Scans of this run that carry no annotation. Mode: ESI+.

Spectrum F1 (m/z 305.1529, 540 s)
305.150 [100%]
303.280 [11%]
289.216 [15%]
288.245 [10%]
288.214 [10%]
286.032 [12%]
285.223 [17%]
269.144 [12%]
262.228 [11%]
259.111 [10%]
257.933 [15%]
256.089 [12%]
244.009 [11%]
229.163 [12%]
219.952 [14%]
204.143 [11%]
190.951 [10%]
186.090 [11%]
184.113 [14%]
159.114 [10%]
147.114 [10%]
145.102 [10%]
135.049 [12%]
133.095 [11%]
121.102 [12%]
107.078 [13%]
107.047 [10%]
96.936 [11%]

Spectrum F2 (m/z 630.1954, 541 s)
630.189 [100%]
628.195 [14%]
616.182 [19%]
605.146 [10%]
572.206 [10%]
572.170 [20%]
571.181 [43%]
566.176 [11%]
564.151 [10%]
558.667 [11%]
558.166 [28%]
557.163 [42%]
552.653 [11%]
530.007 [11%]
499.158 [18%]
498.140 [17%]
472.914 [10%]
442.907 [10%]
377.225 [13%]
359.333 [11%]
349.004 [12%]
343.228 [21%]
337.266 [10%]
319.172 [12%]
313.209 [10%]
297.127 [10%]
284.298 [10%]
283.132 [11%]

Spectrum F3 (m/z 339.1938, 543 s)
339.194 [100%]
337.271 [9%]
337.187 [10%]
337.102 [18%]
333.207 [9%]
328.191 [11%]
307.958 [9%]
305.233 [13%]
299.079 [12%]
296.198 [8%]
263.208 [9%]
248.914 [11%]
245.185 [8%]
236.081 [10%]
229.052 [9%]
225.910 [11%]
199.203 [9%]
195.947 [11%]
186.111 [11%]
181.098 [8%]
163.146 [10%]
157.010 [13%]
149.134 [13%]
125.093 [8%]
123.085 [10%]
121.099 [9%]
117.070 [9%]
105.069 [12%]

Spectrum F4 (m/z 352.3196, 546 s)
352.319 [100%]
350.314 [11%]
350.183 [13%]
338.063 [14%]
335.288 [10%]
334.705 [12%]
334.207 [10%]
332.078 [13%]
314.962 [9%]
311.194 [10%]
308.220 [12%]
298.990 [10%]
298.082 [13%]
290.262 [11%]
265.266 [10%]
257.138 [11%]
248.158 [14%]
240.154 [10%]
237.113 [11%]
234.183 [14%]
219.135 [9%]
215.016 [10%]
201.036 [11%]
184.067 [14%]
166.052 [9%]
154.074 [10%]
152.067 [13%]
147.111 [12%]

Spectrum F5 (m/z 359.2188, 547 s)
359.215 [100%]
357.242 [11%]
357.205 [25%]
344.084 [10%]
343.656 [10%]
340.310 [11%]
336.123 [12%]
331.205 [13%]
319.965 [11%]
319.076 [10%]
317.170 [10%]
300.040 [10%]
299.193 [11%]
297.179 [11%]
294.225 [11%]
274.179 [11%]
257.081 [11%]
249.187 [11%]
245.993 [12%]
243.164 [11%]
233.094 [11%]
229.128 [14%]
227.183 [12%]
220.948 [15%]
216.006 [14%]
202.064 [14%]
201.008 [11%]
184.070 [14%]

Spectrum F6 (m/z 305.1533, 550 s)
305.151 [100%]
303.233 [60%]
302.995 [11%]
290.229 [11%]
289.212 [49%]
287.231 [16%]
285.214 [11%]
271.162 [19%]
260.140 [14%]
259.204 [12%]
246.112 [10%]
241.163 [12%]
229.155 [11%]
212.015 [12%]
211.103 [13%]
192.141 [11%]
187.149 [12%]
177.164 [11%]
173.137 [12%]
173.098 [15%]
164.112 [11%]
152.111 [12%]
151.075 [13%]
143.084 [12%]
133.106 [12%]
133.067 [11%]
123.120 [11%]
121.062 [16%]

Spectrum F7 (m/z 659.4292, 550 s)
659.424 [16%]
636.179 [9%]
618.321 [9%]
618.184 [13%]
617.175 [47%]
616.969 [9%]
616.171 [100%]
588.825 [10%]
583.136 [10%]
559.155 [10%]
558.161 [20%]
557.647 [10%]
557.157 [56%]
517.391 [11%]
480.885 [10%]
454.304 [9%]
357.207 [18%]
352.328 [10%]
343.226 [30%]
342.208 [31%]
341.208 [75%]
339.189 [18%]
325.211 [21%]
312.206 [10%]
306.162 [12%]
286.295 [10%]
267.169 [11%]
187.068 [10%]

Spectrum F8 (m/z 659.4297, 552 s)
635.692 [7%]
626.259 [8%]
625.266 [7%]
618.196 [12%]
617.177 [33%]
616.176 [100%]
569.268 [7%]
558.165 [18%]
557.165 [17%]
555.262 [6%]
400.200 [7%]
383.181 [6%]
358.210 [8%]
345.244 [7%]
344.218 [6%]
344.187 [7%]
343.222 [21%]
341.213 [14%]
339.193 [10%]
337.241 [7%]
337.103 [12%]
330.235 [7%]
326.219 [7%]
325.223 [7%]
323.186 [11%]
217.101 [7%]
184.078 [6%]
150.979 [6%]

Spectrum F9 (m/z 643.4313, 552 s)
624.915 [23%]
624.840 [24%]
615.164 [22%]
580.635 [21%]
569.149 [29%]
538.147 [22%]
534.152 [29%]
500.608 [25%]
492.718 [27%]
382.819 [26%]
357.205 [24%]
353.210 [23%]
347.214 [25%]
345.240 [22%]
345.188 [23%]
343.222 [70%]
342.203 [43%]
341.205 [60%]
338.272 [24%]
329.209 [54%]
327.233 [23%]
326.222 [46%]
325.216 [100%]
323.188 [30%]
317.177 [23%]
307.128 [27%]
245.191 [29%]
173.077 [24%]

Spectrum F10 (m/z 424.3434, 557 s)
424.343 [100%]
422.328 [9%]
421.236 [8%]
383.248 [10%]
372.232 [10%]
368.146 [9%]
365.133 [9%]
362.187 [8%]
360.250 [9%]
349.982 [10%]
337.200 [8%]
336.908 [8%]
335.192 [8%]
327.193 [8%]
326.168 [11%]
324.151 [8%]
289.070 [9%]
251.259 [8%]
236.048 [8%]
222.970 [7%]
191.184 [8%]
191.011 [10%]
188.891 [8%]
181.101 [9%]
160.997 [13%]
159.109 [8%]
137.096 [7%]
105.035 [8%]

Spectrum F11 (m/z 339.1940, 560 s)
337.274 [78%]
337.191 [42%]
337.104 [100%]
336.134 [65%]
323.216 [38%]
320.211 [46%]
319.172 [52%]
317.109 [35%]
310.159 [33%]
303.119 [30%]
301.687 [38%]
301.213 [38%]
300.840 [54%]
298.910 [34%]
294.953 [33%]
288.765 [40%]
279.117 [36%]
259.197 [33%]
256.213 [40%]
245.157 [32%]
197.012 [46%]
186.921 [33%]
183.139 [30%]
177.013 [42%]
175.107 [26%]
150.982 [42%]
136.010 [39%]
109.104 [58%]

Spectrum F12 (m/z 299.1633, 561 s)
299.161 [100%]
297.262 [9%]
290.150 [7%]
285.222 [8%]
282.190 [8%]
281.189 [7%]
279.232 [14%]
273.221 [8%]
272.149 [8%]
266.255 [7%]
265.198 [13%]
264.246 [7%]
241.120 [8%]
238.132 [8%]
232.918 [8%]
225.118 [7%]
215.147 [7%]
211.117 [9%]
203.178 [10%]
197.091 [7%]
196.083 [7%]
195.170 [7%]
191.107 [11%]
179.090 [8%]
178.090 [10%]
177.127 [7%]
143.089 [8%]
121.097 [9%]

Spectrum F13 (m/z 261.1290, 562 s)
261.130 [100%]
259.285 [19%]
259.165 [8%]
250.928 [7%]
246.099 [6%]
245.195 [8%]
243.210 [5%]
241.256 [9%]
239.097 [10%]
229.035 [11%]
223.047 [9%]
222.180 [11%]
210.961 [6%]
203.146 [9%]
186.989 [8%]
185.948 [12%]
165.127 [7%]
165.004 [9%]
161.099 [11%]
147.957 [7%]
142.974 [5%]
136.933 [8%]
131.005 [5%]
123.129 [8%]
118.921 [9%]
97.988 [7%]

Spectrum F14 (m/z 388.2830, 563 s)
388.280 [100%]
386.211 [9%]
385.105 [10%]
379.276 [9%]
365.250 [9%]
362.956 [10%]
354.165 [13%]
353.236 [9%]
348.253 [9%]
348.001 [11%]
346.188 [11%]
336.879 [10%]
330.217 [9%]
327.221 [15%]
323.195 [9%]
308.983 [9%]
302.219 [10%]
301.110 [8%]
300.151 [8%]
288.931 [10%]
271.926 [10%]
269.189 [11%]
258.151 [14%]
230.117 [10%]
224.110 [12%]
191.044 [13%]
182.991 [9%]
159.119 [12%]

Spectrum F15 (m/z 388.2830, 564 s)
388.281 [100%]
386.269 [7%]
386.226 [7%]
370.227 [6%]
368.322 [8%]
362.907 [8%]
351.846 [7%]
345.203 [8%]
345.174 [8%]
333.945 [7%]
333.142 [6%]
327.179 [8%]
325.069 [6%]
321.180 [7%]
317.173 [7%]
314.789 [7%]
307.083 [8%]
299.203 [9%]
280.126 [6%]
259.063 [9%]
241.185 [8%]
197.038 [9%]
192.066 [8%]
185.081 [11%]
184.940 [6%]
174.060 [7%]
147.085 [9%]
133.099 [8%]

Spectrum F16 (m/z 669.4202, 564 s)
669.415 [94%]
666.793 [12%]
655.683 [11%]
653.267 [12%]
650.130 [10%]
631.196 [36%]
630.189 [100%]
598.787 [11%]
583.896 [11%]
579.226 [12%]
575.582 [10%]
571.185 [15%]
567.185 [10%]
567.043 [13%]
557.169 [15%]
532.525 [11%]
480.217 [29%]
446.945 [13%]
394.250 [10%]
385.269 [13%]
378.321 [12%]
345.242 [17%]
343.210 [10%]
337.270 [10%]
328.144 [14%]
325.215 [12%]
257.136 [12%]
227.189 [10%]

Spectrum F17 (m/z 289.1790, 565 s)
289.177 [100%]
287.315 [12%]
287.236 [12%]
270.192 [9%]
269.191 [21%]
263.871 [8%]
255.930 [7%]
248.001 [7%]
243.209 [7%]
236.097 [9%]
220.948 [7%]
217.195 [8%]
203.181 [7%]
199.931 [7%]
193.085 [7%]
186.101 [7%]
185.094 [11%]
170.110 [11%]
169.107 [7%]
161.989 [7%]
157.103 [7%]
151.148 [8%]
147.080 [8%]
131.084 [9%]
129.071 [7%]
121.060 [7%]
109.099 [7%]
104.107 [7%]

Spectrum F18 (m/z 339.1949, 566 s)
339.194 [100%]
337.234 [42%]
337.177 [32%]
337.106 [84%]
318.678 [47%]
315.234 [37%]
314.997 [30%]
309.095 [28%]
302.895 [51%]
299.198 [30%]
297.162 [39%]
281.153 [47%]
279.164 [39%]
276.961 [37%]
271.206 [32%]
271.159 [40%]
261.124 [35%]
249.958 [29%]
246.190 [28%]
212.092 [30%]
202.945 [29%]
196.103 [32%]
180.061 [30%]
164.948 [30%]
156.148 [39%]
147.046 [32%]
143.995 [38%]
135.004 [41%]

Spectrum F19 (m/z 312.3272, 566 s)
312.325 [100%]
310.163 [6%]
274.225 [5%]
272.077 [6%]
258.153 [10%]
254.122 [6%]
253.982 [5%]
251.726 [8%]
249.150 [6%]
240.143 [7%]
237.054 [6%]
229.996 [6%]
227.159 [6%]
227.063 [6%]
221.158 [5%]
212.107 [7%]
184.062 [7%]
179.186 [7%]
175.146 [6%]
169.071 [7%]
167.092 [6%]
159.114 [5%]
157.027 [5%]
156.101 [6%]
136.987 [5%]
120.089 [6%]
107.972 [6%]
105.073 [6%]

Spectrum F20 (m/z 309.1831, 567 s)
309.184 [100%]
303.121 [52%]
294.308 [39%]
284.020 [40%]
279.171 [49%]
267.166 [47%]
261.223 [39%]
249.153 [73%]
248.908 [58%]
243.207 [73%]
240.144 [45%]
233.070 [38%]
231.202 [43%]
231.142 [88%]
195.140 [36%]
189.041 [36%]
185.049 [41%]
177.156 [38%]
176.154 [36%]
175.147 [37%]
173.132 [47%]
161.129 [39%]
153.058 [47%]
147.119 [44%]
145.062 [42%]
111.048 [46%]
111.024 [39%]
95.088 [43%]

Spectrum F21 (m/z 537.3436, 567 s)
537.337 [100%]
505.282 [11%]
481.343 [7%]
476.126 [7%]
469.264 [8%]
451.928 [10%]
424.203 [6%]
374.979 [8%]
374.185 [8%]
369.913 [7%]
345.170 [8%]
335.186 [9%]
329.252 [6%]
326.222 [10%]
325.213 [6%]
299.214 [9%]
287.146 [7%]
282.125 [9%]
264.275 [8%]
251.129 [10%]
242.160 [8%]
232.090 [8%]
217.102 [6%]
184.073 [7%]
183.115 [7%]
175.146 [8%]
155.068 [9%]
135.000 [8%]

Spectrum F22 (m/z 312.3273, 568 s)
312.325 [100%]
310.317 [11%]
310.215 [10%]
306.929 [11%]
297.271 [11%]
295.237 [12%]
287.141 [15%]
280.709 [15%]
272.133 [13%]
270.144 [12%]
265.263 [10%]
249.146 [13%]
248.167 [11%]
246.993 [12%]
240.145 [10%]
235.049 [12%]
232.144 [12%]
231.145 [23%]
218.891 [16%]
217.131 [11%]
189.165 [11%]
182.029 [10%]
177.172 [10%]
161.129 [14%]
159.112 [13%]
145.105 [13%]
128.062 [13%]
109.102 [10%]

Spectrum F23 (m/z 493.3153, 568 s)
493.313 [100%]
491.314 [18%]
477.295 [11%]
477.248 [10%]
473.295 [10%]
472.269 [11%]
470.463 [13%]
437.296 [10%]
420.268 [11%]
397.208 [11%]
381.182 [14%]
327.161 [16%]
319.193 [15%]
299.127 [10%]
268.309 [10%]
260.882 [10%]
259.111 [12%]
258.993 [11%]
230.990 [11%]
215.061 [10%]
211.106 [12%]
195.001 [15%]
188.077 [10%]
172.070 [13%]
171.111 [16%]
171.093 [12%]
171.064 [16%]
128.116 [11%]

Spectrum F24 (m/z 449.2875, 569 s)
449.285 [100%]
429.280 [10%]
426.813 [10%]
426.315 [15%]
421.947 [11%]
419.058 [11%]
415.306 [9%]
408.210 [11%]
405.260 [13%]
405.164 [12%]
390.187 [11%]
384.043 [11%]
379.109 [10%]
359.179 [11%]
341.229 [9%]
339.162 [10%]
333.214 [11%]
281.159 [11%]
280.166 [11%]
260.243 [11%]
230.997 [11%]
199.116 [10%]
199.096 [10%]
197.096 [11%]
180.956 [14%]
173.108 [16%]
135.003 [13%]
124.012 [10%]

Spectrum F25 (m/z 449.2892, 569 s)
449.284 [100%]
447.362 [14%]
447.244 [13%]
435.176 [13%]
431.282 [11%]
429.181 [12%]
429.136 [11%]
428.031 [14%]
427.328 [17%]
411.316 [14%]
410.268 [13%]
401.758 [13%]
397.010 [11%]
388.047 [12%]
342.233 [11%]
338.155 [15%]
327.060 [13%]
318.213 [14%]
317.202 [11%]
310.135 [17%]
290.167 [13%]
227.258 [15%]
215.090 [12%]
205.160 [12%]
131.082 [13%]
124.118 [15%]
123.120 [12%]
105.073 [14%]

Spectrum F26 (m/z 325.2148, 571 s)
325.213 [100%]
323.198 [4%]
310.910 [3%]
303.192 [3%]
250.883 [3%]
245.095 [3%]
242.079 [3%]
233.097 [3%]
208.879 [2%]
196.979 [2%]
178.055 [3%]
177.159 [3%]
174.943 [2%]
160.067 [2%]
156.143 [3%]
149.137 [3%]
149.097 [3%]
149.027 [2%]
145.014 [3%]
137.038 [2%]
133.105 [3%]
125.104 [2%]
112.090 [3%]
110.978 [3%]
110.068 [3%]
107.086 [3%]
102.047 [3%]
96.086 [3%]

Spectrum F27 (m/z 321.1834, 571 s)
321.181 [100%]
319.224 [16%]
319.168 [6%]
308.675 [9%]
303.228 [27%]
301.219 [7%]
287.232 [7%]
283.098 [6%]
279.234 [6%]
274.123 [8%]
273.217 [12%]
265.159 [6%]
264.909 [8%]
261.230 [7%]
259.203 [11%]
259.165 [6%]
255.221 [7%]
235.214 [6%]
217.163 [6%]
208.101 [6%]
207.137 [7%]
187.068 [6%]
147.123 [7%]
145.016 [6%]
139.019 [8%]
136.926 [7%]
109.097 [6%]
95.086 [7%]

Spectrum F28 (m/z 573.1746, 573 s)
573.173 [100%]
571.478 [8%]
570.365 [10%]
570.163 [8%]
551.301 [8%]
525.252 [13%]
512.626 [10%]
511.343 [9%]
510.282 [11%]
508.552 [10%]
424.743 [14%]
424.215 [8%]
423.710 [22%]
413.758 [9%]
413.256 [12%]
403.251 [12%]
403.099 [10%]
401.244 [8%]
393.662 [10%]
374.458 [9%]
366.160 [8%]
365.130 [17%]
324.857 [9%]
303.959 [9%]
287.228 [10%]
233.076 [14%]
177.111 [9%]
164.157 [12%]

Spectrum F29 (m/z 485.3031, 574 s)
483.304 [10%]
479.241 [13%]
466.191 [11%]
462.117 [12%]
461.225 [12%]
460.254 [9%]
445.266 [100%]
445.087 [10%]
427.256 [41%]
427.109 [24%]
421.232 [12%]
412.265 [10%]
396.241 [10%]
366.304 [9%]
365.296 [13%]
365.130 [9%]
359.080 [10%]
337.113 [17%]
293.192 [13%]
265.055 [9%]
239.965 [9%]
213.149 [12%]
211.137 [10%]
178.999 [10%]
163.075 [9%]
146.001 [16%]
117.055 [12%]
105.037 [11%]

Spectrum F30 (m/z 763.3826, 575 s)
422.236 [27%]
421.232 [100%]
365.135 [9%]
321.142 [20%]
221.053 [6%]
146.982 [7%]

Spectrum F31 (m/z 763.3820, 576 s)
423.235 [7%]
422.236 [23%]
421.231 [100%]
366.135 [7%]
365.137 [11%]
321.142 [15%]
221.054 [6%]
184.070 [4%]
146.980 [5%]

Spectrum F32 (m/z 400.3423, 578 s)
400.340 [100%]
387.009 [7%]
379.168 [7%]
378.776 [8%]
377.991 [8%]
376.951 [7%]
348.123 [11%]
346.984 [7%]
341.270 [12%]
341.206 [10%]
330.314 [7%]
325.209 [8%]
322.866 [7%]
320.332 [8%]
299.161 [12%]
265.136 [7%]
264.265 [7%]
247.923 [7%]
243.105 [7%]
210.147 [7%]
199.069 [10%]
184.989 [8%]
184.074 [7%]
170.965 [7%]
163.075 [7%]
144.097 [10%]
115.966 [8%]
99.983 [8%]

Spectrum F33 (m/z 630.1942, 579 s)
630.191 [100%]
616.162 [24%]
611.237 [21%]
597.696 [15%]
597.117 [15%]
587.132 [14%]
587.035 [15%]
572.193 [17%]
571.188 [17%]
558.161 [16%]
557.156 [22%]
498.153 [14%]
480.915 [12%]
455.238 [14%]
449.245 [14%]
430.741 [15%]
397.172 [14%]
396.217 [14%]
367.147 [17%]
366.133 [14%]
365.133 [31%]
356.190 [14%]
351.175 [13%]
327.139 [17%]
321.182 [14%]
311.190 [13%]
289.168 [14%]
287.151 [13%]

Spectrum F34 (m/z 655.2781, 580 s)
655.281 [17%]
633.181 [7%]
618.184 [8%]
617.179 [30%]
617.099 [6%]
616.180 [56%]
595.250 [7%]
558.158 [8%]
557.162 [14%]
508.216 [7%]
477.165 [8%]
430.173 [6%]
418.212 [9%]
402.182 [8%]
386.181 [8%]
385.144 [6%]
367.149 [9%]
366.138 [24%]
365.135 [100%]
353.132 [6%]
338.983 [6%]
314.222 [7%]
313.211 [7%]
312.325 [8%]
303.189 [7%]
283.091 [6%]
251.079 [6%]
243.101 [8%]

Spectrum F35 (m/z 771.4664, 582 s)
769.527 [9%]
769.258 [15%]
734.357 [10%]
727.416 [11%]
706.437 [11%]
616.192 [10%]
603.158 [10%]
598.962 [9%]
585.903 [10%]
477.321 [11%]
469.311 [9%]
454.326 [10%]
437.691 [12%]
433.274 [9%]
433.164 [10%]
429.263 [12%]
429.115 [11%]
427.102 [21%]
426.308 [10%]
385.179 [12%]
366.135 [11%]
365.137 [100%]
308.070 [10%]
303.054 [9%]
283.031 [12%]
225.094 [11%]
184.076 [11%]
163.075 [12%]

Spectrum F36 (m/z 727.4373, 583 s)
727.438 [100%]
725.458 [12%]
683.917 [12%]
604.224 [14%]
589.554 [13%]
568.912 [12%]
542.487 [12%]
502.070 [14%]
397.212 [13%]
396.688 [16%]
388.451 [12%]
388.283 [16%]
387.218 [12%]
385.261 [11%]
384.112 [13%]
383.107 [16%]
381.110 [27%]
366.135 [21%]
365.135 [58%]
352.967 [11%]
331.198 [12%]
299.203 [11%]
293.141 [12%]
185.070 [14%]
177.109 [11%]
151.148 [12%]
121.062 [14%]
105.033 [15%]

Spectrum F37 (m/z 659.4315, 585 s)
659.424 [5%]
617.177 [8%]
616.174 [16%]
557.162 [7%]
365.133 [8%]
343.216 [7%]
342.208 [21%]
341.207 [100%]

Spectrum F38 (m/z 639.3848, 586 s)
639.383 [53%]
637.880 [11%]
637.399 [12%]
629.576 [9%]
628.163 [8%]
624.423 [7%]
616.664 [7%]
595.863 [7%]
569.107 [7%]
524.386 [7%]
418.264 [7%]
404.279 [8%]
365.134 [12%]
359.205 [8%]
346.929 [10%]
345.239 [7%]
343.214 [13%]
342.214 [18%]
341.208 [100%]
338.276 [7%]
337.111 [16%]
335.328 [8%]
335.255 [8%]
325.208 [13%]
324.194 [13%]
282.138 [8%]
199.124 [10%]
191.086 [9%]

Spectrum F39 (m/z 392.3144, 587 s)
392.312 [100%]
390.294 [16%]
382.668 [11%]
359.122 [10%]
356.183 [15%]
354.940 [10%]
353.202 [21%]
346.023 [10%]
335.190 [9%]
333.196 [12%]
331.169 [13%]
326.163 [11%]
291.209 [10%]
277.073 [12%]
275.248 [9%]
266.080 [10%]
265.289 [11%]
259.855 [10%]
247.873 [10%]
235.125 [10%]
233.152 [11%]
233.079 [10%]
230.942 [10%]
217.879 [11%]
201.999 [9%]
199.029 [9%]
184.072 [12%]
180.956 [14%]

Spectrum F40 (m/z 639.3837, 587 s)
639.381 [58%]
637.264 [20%]
636.378 [17%]
622.435 [14%]
617.173 [16%]
594.276 [18%]
555.633 [15%]
520.588 [15%]
493.240 [13%]
387.111 [18%]
365.140 [16%]
357.176 [15%]
342.210 [21%]
341.206 [100%]
339.188 [22%]
337.099 [29%]
327.226 [20%]
321.244 [17%]
313.213 [14%]
304.243 [15%]
286.935 [16%]
283.195 [14%]
243.152 [21%]
240.141 [13%]
225.148 [14%]
207.008 [14%]
173.079 [14%]
131.073 [15%]

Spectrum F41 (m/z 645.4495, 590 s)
643.418 [9%]
619.316 [6%]
599.819 [7%]
582.002 [6%]
558.159 [6%]
527.216 [6%]
514.674 [8%]
502.521 [6%]
497.226 [6%]
449.250 [7%]
367.158 [6%]
345.240 [14%]
345.155 [6%]
344.229 [7%]
343.222 [19%]
342.214 [53%]
341.207 [100%]
328.229 [17%]
327.225 [26%]
325.210 [20%]
323.204 [7%]
322.183 [7%]
321.232 [6%]
292.933 [7%]
278.968 [6%]
265.950 [6%]
251.085 [6%]
167.148 [7%]

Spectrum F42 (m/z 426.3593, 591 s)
426.356 [100%]
416.304 [4%]
401.188 [3%]
399.082 [4%]
373.227 [3%]
356.224 [4%]
355.214 [10%]
343.228 [3%]
337.206 [12%]
332.136 [3%]
329.143 [4%]
320.193 [4%]
319.189 [7%]
295.206 [4%]
280.056 [4%]
265.253 [4%]
259.108 [4%]
248.155 [4%]
187.150 [4%]
177.106 [4%]
177.003 [3%]
175.075 [4%]
159.034 [3%]
146.099 [3%]
144.099 [3%]
135.074 [4%]
134.102 [4%]
131.077 [4%]

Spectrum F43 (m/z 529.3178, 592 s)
529.313 [100%]
527.380 [11%]
526.704 [13%]
526.370 [12%]
493.324 [15%]
491.283 [11%]
490.300 [12%]
488.359 [11%]
485.329 [13%]
484.150 [15%]
470.144 [12%]
463.260 [16%]
454.797 [11%]
452.250 [16%]
444.261 [15%]
397.204 [12%]
385.284 [12%]
376.653 [12%]
342.093 [11%]
332.938 [12%]
313.212 [12%]
296.219 [12%]
250.943 [14%]
218.967 [11%]
177.114 [13%]
168.073 [14%]
121.062 [11%]
107.047 [11%]

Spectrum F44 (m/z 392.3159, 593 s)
392.313 [100%]
390.290 [27%]
370.181 [16%]
364.258 [18%]
360.005 [12%]
354.697 [13%]
353.221 [11%]
348.992 [15%]
341.387 [11%]
339.932 [13%]
337.072 [12%]
334.920 [11%]
327.229 [12%]
324.205 [16%]
302.143 [12%]
301.220 [11%]
298.941 [16%]
270.991 [11%]
267.126 [14%]
267.100 [13%]
258.919 [12%]
250.175 [12%]
249.093 [12%]
167.128 [11%]
165.972 [12%]
149.023 [17%]
147.116 [11%]
130.072 [16%]

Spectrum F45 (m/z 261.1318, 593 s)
261.132 [100%]
259.294 [11%]
258.285 [10%]
243.204 [9%]
243.096 [16%]
241.160 [10%]
239.042 [8%]
235.064 [12%]
229.101 [11%]
227.111 [9%]
221.158 [10%]
219.135 [10%]
211.155 [9%]
208.103 [13%]
204.932 [9%]
203.138 [19%]
199.063 [11%]
197.099 [12%]
183.075 [10%]
179.114 [10%]
176.989 [11%]
176.939 [11%]
161.130 [11%]
157.047 [8%]
147.106 [9%]
145.100 [10%]
132.932 [11%]
97.103 [17%]

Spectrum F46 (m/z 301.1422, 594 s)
301.140 [100%]
285.219 [18%]
282.282 [7%]
273.217 [8%]
268.211 [6%]
264.249 [8%]
262.121 [7%]
212.154 [7%]
211.140 [7%]
201.163 [11%]
199.147 [10%]
197.133 [6%]
188.077 [7%]
173.142 [7%]
171.118 [7%]
171.002 [7%]
163.111 [6%]
159.118 [11%]
145.107 [7%]
143.086 [10%]
142.076 [6%]
139.056 [8%]
136.085 [8%]
135.081 [7%]
133.104 [13%]
124.986 [6%]
121.060 [8%]
118.086 [6%]

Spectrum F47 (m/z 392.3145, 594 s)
392.312 [100%]
390.303 [18%]
390.257 [20%]
382.741 [10%]
370.188 [10%]
366.678 [10%]
360.946 [13%]
360.005 [13%]
351.070 [11%]
349.005 [11%]
348.002 [14%]
336.065 [13%]
327.243 [12%]
325.208 [11%]
324.205 [13%]
308.126 [11%]
301.144 [10%]
286.009 [11%]
282.188 [10%]
254.925 [12%]
199.065 [10%]
192.911 [10%]
174.943 [11%]
169.053 [13%]
138.093 [12%]
127.992 [10%]
110.112 [10%]
107.061 [10%]

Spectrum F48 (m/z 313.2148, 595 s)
313.215 [100%]
311.202 [13%]
300.140 [10%]
297.271 [11%]
281.747 [10%]
277.172 [10%]
274.053 [12%]
272.290 [9%]
257.049 [12%]
256.966 [11%]
252.127 [14%]
247.080 [10%]
238.113 [14%]
227.147 [12%]
225.127 [10%]
221.087 [10%]
219.908 [14%]
215.062 [16%]
215.024 [11%]
212.923 [12%]
211.033 [9%]
194.104 [13%]
169.016 [14%]
158.898 [12%]
157.996 [10%]
132.909 [12%]
105.032 [9%]
101.953 [13%]

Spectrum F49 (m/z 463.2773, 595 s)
463.274 [100%]
461.271 [11%]
460.763 [9%]
460.339 [8%]
455.200 [9%]
444.256 [8%]
437.308 [8%]
422.196 [7%]
415.192 [9%]
407.422 [9%]
404.285 [16%]
398.875 [7%]
384.925 [9%]
362.376 [8%]
331.067 [13%]
330.090 [9%]
321.237 [10%]
302.832 [8%]
301.134 [7%]
276.984 [7%]
275.152 [9%]
256.299 [9%]
255.179 [8%]
253.941 [9%]
251.164 [9%]
234.065 [8%]
159.969 [7%]
132.091 [8%]

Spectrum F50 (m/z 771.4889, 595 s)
771.485 [100%]
753.359 [10%]
714.154 [8%]
706.829 [7%]
694.470 [9%]
692.175 [8%]
645.340 [8%]
629.775 [9%]
619.192 [11%]
611.323 [8%]
601.121 [8%]
540.051 [10%]
479.297 [11%]
479.206 [8%]
465.254 [8%]
449.266 [8%]
448.259 [8%]
431.191 [9%]
370.916 [8%]
346.254 [11%]
334.014 [11%]
327.222 [10%]
301.141 [11%]
272.156 [8%]
257.141 [9%]
226.949 [8%]
221.117 [7%]
176.064 [8%]

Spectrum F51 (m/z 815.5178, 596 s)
815.511 [100%]
813.695 [16%]
812.633 [11%]
811.685 [16%]
811.652 [12%]
652.176 [11%]
640.191 [11%]
631.165 [10%]
622.021 [10%]
617.195 [10%]
611.353 [10%]
530.951 [11%]
523.320 [10%]
510.327 [10%]
491.305 [11%]
473.316 [12%]
400.331 [11%]
381.120 [9%]
327.232 [13%]
297.182 [12%]
278.928 [11%]
186.073 [10%]
185.084 [12%]
184.074 [81%]
146.979 [10%]
125.020 [11%]
125.001 [17%]
97.119 [9%]

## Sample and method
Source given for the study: mixed oral bacterial isolates
Instrument: maXis
Preparation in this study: Biofilm ethyl acetate extraction, then acetonitrile/methanol; UHPLC Kinetex C18 with maXis qTOF, positive ESI, m/z 100-2000, data-dependent MS/MS.
Run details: material: biofilm extract
Project: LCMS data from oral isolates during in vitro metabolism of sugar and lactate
